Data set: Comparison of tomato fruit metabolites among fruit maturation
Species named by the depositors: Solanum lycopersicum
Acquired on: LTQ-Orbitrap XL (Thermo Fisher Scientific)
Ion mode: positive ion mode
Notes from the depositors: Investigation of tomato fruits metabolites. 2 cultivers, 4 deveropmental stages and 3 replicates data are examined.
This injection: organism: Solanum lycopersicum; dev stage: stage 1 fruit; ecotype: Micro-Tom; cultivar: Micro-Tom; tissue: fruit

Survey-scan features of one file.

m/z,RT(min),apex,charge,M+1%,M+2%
141.959,0.68,3.8e5,-,-,-
112.112,0.68,8.6e4,-,-,-
160.181,0.70,4.0e5,-,-,-
270.945,0.70,3.7e5,-,-,-
337.969,0.70,3.1e5,-,-,-
329.005,0.70,2.5e5,-,-,-
129.139,0.70,2.4e5,-,-,-
283.026,0.70,1.8e5,-,-,-
562.336,0.70,1.5e5,2,50,-
142.071,0.70,1.1e5,-,-,-
198.648,0.70,4.5e4,-,-,-
303.077,0.72,4.1e5,-,-,-
171.992,0.72,4.0e5,-,-,-
218.984,0.72,3.8e5,-,-,-
183.963,0.72,3.6e5,-,-,-
184.960,0.72,3.5e5,-,-,-
186.044,0.72,3.4e5,-,-,-
216.072,0.72,3.3e5,-,-,-
188.077,0.72,3.1e5,-,-,-
227.984,0.72,2.6e5,-,-,-
130.043,0.72,2.1e5,-,-,-
157.018,0.72,2.1e5,-,-,-
198.632,0.72,2.0e5,-,-,-
145.017,0.72,2.0e5,-,-,-
211.093,0.72,1.8e5,-,-,-
187.082,0.72,1.4e5,-,-,-
143.997,0.72,1.2e5,-,-,-
140.962,0.72,1.2e5,-,-,-
189.737,0.72,1.2e5,-,-,-
192.062,0.72,1.1e5,-,-,-
189.730,0.72,1.1e5,-,-,-
189.747,0.72,1.1e5,-,-,-
130.965,0.72,1.1e5,-,-,-
189.751,0.72,1.1e5,-,-,-
189.724,0.72,1.1e5,-,-,-
327.230,0.72,1.0e5,-,-,-
219.985,0.72,1.0e5,-,-,-
577.896,0.72,1.0e5,-,-,-
174.025,0.72,9.9e4,-,-,-
184.986,0.72,9.5e4,-,-,-
100.024,0.72,9.1e4,-,-,-
102.970,0.72,8.4e4,-,-,-
116.985,0.72,8.3e4,-,-,-
197.904,0.72,8.2e4,-,-,-
160.993,0.72,7.9e4,-,-,-
181.988,0.72,7.9e4,-,-,-
472.244,0.72,7.8e4,-,-,-
189.762,0.72,7.5e4,-,-,-
198.629,0.72,7.4e4,-,-,-
126.990,0.72,7.3e4,-,-,-
234.181,0.72,7.0e4,-,-,-
680.030,0.72,6.3e4,-,-,-
189.707,0.72,6.0e4,-,-,-
577.916,0.72,5.6e4,-,-,-
577.749,0.72,5.5e4,-,-,-
346.955,0.72,5.4e4,-,-,-
189.772,0.72,5.3e4,-,-,-
189.703,0.72,5.2e4,-,-,-
260.010,0.72,5.0e4,-,-,-
198.713,0.72,4.9e4,-,-,-
794.526,0.72,4.7e4,-,-,-
198.551,0.72,4.1e4,-,-,-
111.005,0.74,1.2e5,-,-,-
189.739,0.74,1.2e5,-,-,-
577.795,0.74,1.2e5,-,-,-
189.741,0.74,1.1e5,-,-,-
189.745,0.74,1.1e5,-,-,-
189.749,0.74,1.0e5,-,-,-
189.727,0.74,1.0e5,-,-,-
189.734,0.74,9.7e4,-,-,-
189.722,0.74,9.4e4,-,-,-
189.758,0.74,8.9e4,-,-,-
274.140,0.74,7.6e4,-,-,-
307.991,0.74,6.9e4,-,-,-
189.711,0.74,6.2e4,-,-,-
189.777,0.74,4.3e4,-,-,-
176.894,0.79,3.7e5,-,-,-
310.829,0.79,2.8e5,-,-,-
203.223,0.79,2.7e5,-,-,-
336.949,0.79,2.2e5,-,-,-
429.240,0.79,7.7e4,-,-,-
394.981,0.81,3.9e5,-,-,-
273.136,0.81,3.6e5,-,-,-
222.029,0.81,3.3e5,-,-,-
140.011,0.81,2.6e5,-,-,-
194.033,0.81,1.0e5,-,-,-
143.050,0.81,7.1e4,-,-,-
578.015,0.81,6.8e4,-,-,-
577.973,0.81,5.9e4,-,-,-
577.907,0.81,4.8e4,-,-,-
403.051,0.83,2.9e5,-,-,-
188.176,0.83,1.3e5,-,-,-
168.006,0.85,3.3e5,-,-,-
171.017,0.85,2.8e5,-,-,-
249.046,0.85,2.2e5,-,-,-
266.160,0.85,1.5e5,-,-,-
577.813,0.85,1.0e5,-,-,-
189.756,0.85,9.6e4,-,-,-
189.753,0.85,9.4e4,-,-,-
189.719,0.85,8.6e4,-,-,-
246.181,0.85,8.2e4,-,-,-
577.859,0.85,7.1e4,-,-,-
189.766,0.85,6.3e4,-,-,-
189.770,0.85,5.6e4,-,-,-
177.095,0.85,5.6e4,-,-,-
198.637,0.85,5.3e4,-,-,-
189.701,0.85,4.0e4,-,-,-
165.077,0.85,4.0e4,-,-,-
265.112,0.87,3.9e5,-,-,-
192.055,0.87,3.4e5,-,-,-
859.129,0.87,3.2e5,-,-,-
465.041,0.87,2.5e5,-,-,-
353.084,0.87,2.3e5,-,-,-
455.116,0.87,1.3e5,-,-,-
284.134,0.87,1.2e5,-,-,-
179.128,0.87,1.2e5,-,-,-
322.150,0.87,1.1e5,-,-,-
578.100,0.87,6.3e4,-,-,-
737.098,0.87,5.1e4,-,-,-
266.123,0.89,4.3e5,-,-,-
293.063,0.89,2.7e5,-,-,-
201.016,0.89,1.6e5,-,-,-
707.222,0.89,1.4e5,-,-,-
518.208,0.89,1.3e5,-,-,-
462.182,0.89,1.3e5,-,-,-
110.060,0.89,1.2e5,-,-,-
129.066,0.89,1.2e5,-,-,-
105.068,0.89,1.2e5,-,-,-
122.537,0.89,1.0e5,-,-,-
432.171,0.89,9.2e4,-,-,-
546.597,0.89,8.2e4,-,-,-
578.053,0.89,7.1e4,-,-,-
577.927,0.89,6.5e4,-,-,-
578.028,0.89,6.3e4,-,-,-
197.909,0.89,4.1e4,-,-,-
351.069,0.91,3.9e5,-,-,-
124.039,0.91,3.9e5,-,-,-
148.097,0.91,3.8e5,-,-,-
134.081,0.91,3.7e5,-,-,-
475.177,0.91,2.6e5,1,13,-
187.108,0.91,2.5e5,-,-,-
260.053,0.91,2.1e5,-,-,-
448.166,0.91,2.0e5,-,-,-
307.043,0.91,1.9e5,-,-,-
147.071,0.91,1.1e5,-,-,-
818.277,0.91,1.1e5,-,-,-
609.190,0.91,9.0e4,-,-,-
147.083,0.91,8.9e4,-,-,-
631.148,0.91,8.7e4,-,-,-
189.715,0.91,7.1e4,-,-,-
577.985,0.91,6.9e4,-,-,-
263.016,0.91,6.5e4,-,-,-
577.996,0.91,6.3e4,-,-,-
197.899,0.91,6.2e4,-,-,-
284.018,0.91,5.7e4,-,-,-
176.103,0.91,5.6e4,-,-,-
578.074,0.91,5.0e4,-,-,-
179.049,0.93,3.8e5,-,-,-
276.119,0.93,3.6e5,-,-,-
377.048,0.93,3.3e5,-,-,-
381.092,0.93,2.6e5,-,-,-
282.120,0.93,2.6e5,-,-,-
339.155,0.93,2.4e5,-,-,-
204.087,0.93,2.3e5,-,-,-
256.129,0.93,2.3e5,-,-,-
284.099,0.93,2.2e5,-,-,-
346.047,0.93,2.1e5,-,-,-
174.076,0.93,2.0e5,-,-,-
101.060,0.93,2.0e5,-,-,-
650.207,0.93,1.9e5,-,-,-
174.112,0.93,1.8e5,-,-,-
222.097,0.93,1.8e5,-,-,-
170.081,0.93,1.7e5,-,-,-
206.102,0.93,1.6e5,-,-,-
321.058,0.93,1.5e5,-,-,-
703.170,0.93,1.5e5,-,-,-
513.122,0.93,1.4e5,-,-,-
219.097,0.93,1.3e5,-,-,-
337.089,0.93,1.3e5,-,-,-
144.066,0.93,1.3e5,-,-,-
702.267,0.93,1.3e5,-,-,-
251.070,0.93,1.3e5,-,-,-
327.235,0.93,1.3e5,-,-,-
324.049,0.93,1.2e5,-,-,-
159.051,0.93,1.1e5,-,-,-
241.155,0.93,1.1e5,-,-,-
381.104,0.93,1.1e5,-,-,-
158.081,0.93,1.1e5,-,-,-
152.057,0.93,1.0e5,-,-,-
141.018,0.93,9.5e4,-,-,-
101.071,0.93,9.2e4,-,-,-
154.086,0.93,9.2e4,-,-,-
276.048,0.93,9.1e4,-,-,-
335.037,0.93,8.6e4,-,-,-
577.826,0.93,8.4e4,-,-,-
704.122,0.93,6.9e4,-,-,-
577.960,0.93,6.9e4,-,-,-
233.113,0.93,6.7e4,-,-,-
344.134,0.93,6.6e4,-,-,-
406.111,0.93,6.5e4,-,-,-
765.135,0.93,6.4e4,-,-,-
140.071,0.93,6.2e4,-,-,-
152.071,0.93,5.6e4,-,-,-
335.074,0.93,5.5e4,-,-,-
505.176,0.93,5.1e4,-,-,-
168.066,0.93,4.9e4,-,-,-
365.084,0.93,4.1e4,-,-,-
184.073,0.94,3.4e5,-,-,-
258.110,0.94,3.1e5,-,-,-
106.050,0.94,3.0e5,-,-,-
296.098,0.94,2.9e5,-,-,-
393.043,0.94,2.3e5,-,-,-
473.106,0.94,2.0e5,-,-,-
363.069,0.94,2.0e5,-,-,-
188.092,0.94,2.0e5,-,-,-
326.072,0.94,1.8e5,-,-,-
683.143,0.94,1.7e5,-,-,-
279.048,0.94,1.5e5,-,-,-
305.063,0.94,1.4e5,-,-,-
261.037,0.94,1.3e5,-,-,-
263.087,0.94,1.2e5,-,-,-
282.082,0.94,8.9e4,-,-,-
342.140,0.94,7.8e4,-,-,-
407.043,0.94,7.5e4,-,-,-
645.164,0.94,6.3e4,-,-,-
511.106,0.94,5.9e4,-,-,-
181.071,0.94,5.1e4,-,-,-
635.159,0.94,4.6e4,-,-,-
116.034,0.96,3.4e5,-,-,-
374.108,0.96,3.2e5,-,-,-
250.038,0.96,1.4e5,-,-,-
133.032,0.96,1.2e5,-,-,-
197.081,0.96,1.2e5,-,-,-
327.239,0.96,9.5e4,-,-,-
123.044,0.96,7.6e4,-,-,-
161.044,0.96,5.8e4,-,-,-
130.052,0.96,5.4e4,-,-,-
578.142,0.96,5.0e4,-,-,-
114.055,0.96,4.9e4,-,-,-
314.108,0.96,4.6e4,-,-,-
130.045,0.96,3.9e4,-,-,-
138.091,0.98,4.1e5,-,-,-
599.058,0.98,3.1e5,1,31,-
524.197,0.98,3.0e5,-,-,-
803.090,0.98,2.1e5,1,29,-
229.155,0.98,1.5e5,-,-,-
195.088,0.98,1.5e5,-,-,-
841.045,0.98,1.4e5,-,-,-
749.147,0.98,1.2e5,-,-,-
409.028,0.98,9.2e4,-,-,-
613.060,0.98,8.7e4,-,-,-
709.039,0.98,7.7e4,-,-,-
244.022,0.98,5.2e4,-,-,-
197.904,0.98,3.9e4,-,-,-
230.980,1.00,2.4e5,-,-,-
443.095,1.00,1.2e5,-,-,-
787.103,1.00,1.2e5,1,33,-
198.633,1.00,1.1e5,-,-,-
498.929,1.00,8.9e4,-,-,-
505.007,1.00,8.5e4,-,-,-
690.956,1.00,8.5e4,-,-,-
444.986,1.00,8.1e4,-,-,-
231.027,1.00,7.1e4,-,-,-
256.030,1.00,6.5e4,-,-,-
100.039,1.00,6.5e4,-,-,-
130.047,1.00,6.1e4,-,-,-
577.917,1.00,5.8e4,-,-,-
298.993,1.00,5.1e4,-,-,-
231.000,1.02,2.1e5,-,-,-
332.074,1.02,1.5e5,-,-,-
517.003,1.02,1.3e5,-,-,-
304.150,1.02,1.2e5,-,-,-
669.154,1.02,1.0e5,1,25,-
142.086,1.02,8.5e4,-,-,-
231.022,1.02,6.6e4,-,-,-
252.027,1.02,6.2e4,-,-,-
200.032,1.02,5.1e4,-,-,-
230.959,1.02,4.9e4,-,-,-
546.135,1.02,4.5e4,-,-,-
779.122,1.02,4.0e4,-,-,-
637.013,1.02,3.8e4,-,-,-
162.076,1.04,3.0e5,-,-,-
146.081,1.04,1.8e5,-,-,-
231.001,1.04,1.6e5,-,-,-
294.118,1.04,1.3e5,-,-,-
223.118,1.04,1.2e5,-,-,-
276.108,1.04,7.1e4,-,-,-
577.780,1.04,5.5e4,-,-,-
126.055,1.04,5.0e4,-,-,-
395.067,1.06,3.1e5,1,11,15
289.092,1.06,2.6e5,-,-,-
326.116,1.06,2.0e5,-,-,-
128.071,1.06,1.5e5,-,-,-
655.097,1.06,1.2e5,-,-,-
307.102,1.06,1.2e5,-,-,-
259.081,1.06,1.2e5,-,-,-
441.100,1.06,7.1e4,-,-,-
408.031,1.06,6.8e4,-,-,-
783.217,1.06,6.5e4,-,-,-
685.240,1.06,6.2e4,-,-,-
291.084,1.06,6.1e4,-,-,-
931.186,1.06,5.9e4,-,-,-
277.092,1.06,5.9e4,-,-,-
193.071,1.06,5.2e4,-,-,-
159.029,1.06,4.5e4,-,-,-
131.034,1.06,4.2e4,-,-,-
765.123,1.06,4.1e4,-,-,-
232.082,1.06,4.1e4,-,-,-
198.637,1.06,3.9e4,-,-,-
523.187,1.06,3.9e4,-,-,-
589.070,1.08,2.7e5,1,18,-
214.011,1.08,2.4e5,-,-,-
552.177,1.08,1.0e5,-,-,-
366.913,1.08,6.8e4,-,-,-
230.982,1.08,6.2e4,-,-,-
230.102,1.08,5.8e4,-,-,-
113.023,1.08,5.4e4,-,-,-
859.116,1.08,5.0e4,-,-,-
607.080,1.08,4.9e4,-,-,-
446.975,1.08,4.8e4,-,-,-
479.079,1.08,3.8e4,-,-,-
522.203,1.10,9.3e4,-,-,-
383.066,1.10,6.7e4,-,-,-
819.053,1.10,4.7e4,-,-,-
398.053,1.10,4.7e4,-,-,-
174.886,1.10,4.1e4,-,-,-
302.039,1.12,1.1e5,-,-,-
109.028,1.12,8.1e4,-,-,-
474.218,1.12,7.7e4,-,-,-
476.936,1.12,7.2e4,-,-,-
751.135,1.12,6.4e4,-,-,-
603.072,1.12,5.6e4,-,-,-
577.885,1.12,5.0e4,-,-,-
610.219,1.12,3.9e4,-,-,-
349.025,1.14,1.1e5,-,-,-
330.139,1.14,4.6e4,-,-,-
605.018,1.14,3.9e4,-,-,-
687.047,1.14,3.9e4,-,-,-
619.044,1.18,1.6e5,-,-,-
291.020,1.18,1.2e5,-,-,-
253.128,1.18,5.4e4,-,-,-
427.017,1.20,3.3e5,1,14,7
810.415,1.20,2.7e5,2,80,-
351.014,1.20,1.9e5,1,7,-
229.975,1.20,1.0e5,-,-,-
322.970,1.20,9.1e4,-,-,-
397.056,1.20,8.7e4,-,-,-
311.995,1.20,8.5e4,-,-,-
293.008,1.20,7.9e4,-,-,-
380.975,1.20,6.3e4,-,-,-
183.005,1.20,5.8e4,-,-,-
327.236,1.20,5.6e4,-,-,-
175.060,1.20,5.4e4,-,-,-
337.061,1.20,5.2e4,-,-,-
426.009,1.20,4.7e4,-,-,-
325.043,1.20,4.6e4,-,-,-
152.055,1.20,4.6e4,-,-,-
584.089,1.20,4.1e4,-,-,-
154.002,1.20,4.0e4,-,-,-
344.930,1.20,4.0e4,-,-,-
369.011,1.22,9.1e4,-,-,-
305.087,1.22,5.3e4,-,-,-
322.113,1.22,5.0e4,-,-,-
141.018,1.25,3.0e5,-,-,-
287.980,1.25,2.1e5,-,-,-
393.024,1.25,1.0e5,-,-,-
818.413,1.25,9.1e4,-,-,-
214.995,1.25,7.6e4,-,-,-
141.959,1.25,7.3e4,-,-,-
300.129,1.25,6.4e4,-,-,-
391.036,1.25,5.8e4,-,-,-
662.214,1.27,3.8e5,1,27,-
256.082,1.27,1.2e5,-,-,-
210.097,1.27,4.6e4,-,-,-
577.597,1.27,4.0e4,-,-,-
238.092,1.29,3.5e5,-,-,-
244.093,1.29,3.0e5,-,-,-
112.051,1.29,2.7e5,-,-,-
195.088,1.29,2.6e5,-,-,-
664.116,1.29,2.4e5,-,-,-
189.123,1.29,2.3e5,-,-,-
219.097,1.29,6.8e4,-,-,-
198.630,1.29,6.6e4,-,-,-
122.126,1.29,6.5e4,-,-,-
492.192,1.29,4.6e4,-,-,-
189.754,1.29,3.8e4,-,-,-
307.083,1.31,4.1e5,2,24,-
222.097,1.31,3.8e5,-,-,-
332.134,1.31,3.8e5,-,-,-
276.108,1.31,3.5e5,1,9,-
263.087,1.31,3.2e5,-,-,-
172.060,1.31,3.1e5,-,-,-
364.065,1.31,3.0e5,-,-,-
356.119,1.31,2.9e5,-,-,-
339.092,1.31,2.8e5,-,-,-
332.562,1.31,2.6e5,-,-,-
139.003,1.31,2.4e5,-,-,-
372.114,1.31,2.3e5,-,-,-
133.032,1.31,2.2e5,-,-,-
144.102,1.31,1.6e5,-,-,-
